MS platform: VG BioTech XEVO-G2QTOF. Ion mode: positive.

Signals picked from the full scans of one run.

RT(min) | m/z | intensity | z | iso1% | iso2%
3.47 | 242.166 | 7.3e2 | - | - | -
3.47 | 430.228 | 4.9e2 | - | - | -
3.47 | 369.189 | 6.0e2 | - | - | -
3.47 | 95.085 | 5.1e2 | - | - | -
3.47 | 441.116 | 4.3e2 | - | - | -
3.47 | 226.139 | 3.2e2 | - | - | -
3.47 | 147.116 | 6.9e2 | - | - | -
3.48 | 179.143 | 7.1e2 | - | - | -
3.48 | 123.080 | 5.3e2 | - | - | -
3.48 | 165.091 | 3.2e2 | - | - | -
3.48 | 451.158 | 4.6e2 | - | - | -
3.48 | 119.085 | 4.0e2 | - | - | -
3.48 | 191.141 | 5.7e2 | - | - | -
3.48 | 190.132 | 5.1e2 | - | - | -
3.48 | 343.081 | 4.2e2 | - | - | -
3.48 | 151.148 | 3.9e2 | - | - | -
3.48 | 173.130 | 3.3e2 | - | - | -
3.48 | 430.237 | 4.0e2 | - | - | -
3.48 | 440.110 | 3.6e2 | - | - | -
3.48 | 325.071 | 7.4e2 | - | - | -
3.48 | 226.146 | 8.2e2 | - | - | -
3.48 | 421.150 | 5.0e2 | - | - | -
3.48 | 440.115 | 4.0e2 | 1 | 45 | 25
3.48 | 426.161 | 3.4e2 | - | - | -
3.48 | 535.144 | 3.2e2 | 1 | 48 | -
3.49 | 571.184 | 3.6e2 | - | - | -
3.49 | 421.146 | 3.7e2 | - | - | -
3.49 | 388.206 | 3.5e2 | - | - | -
3.50 | 190.130 | 3.9e2 | - | - | -
3.50 | 400.210 | 3.3e2 | - | - | -
3.50 | 709.186 | 3.4e2 | - | - | -
3.50 | 175.148 | 4.3e2 | - | - | -
3.50 | 499.196 | 3.9e2 | - | - | -
3.51 | 191.142 | 4.3e2 | - | - | -
3.51 | 377.060 | 7.2e2 | - | - | -
3.51 | 340.118 | 3.4e2 | - | - | -
3.51 | 340.103 | 4.0e2 | - | - | -
3.52 | 433.106 | 3.4e2 | - | - | -
3.52 | 111.017 | 3.1e2 | - | - | -
3.52 | 595.164 | 8.2e2 | - | - | -
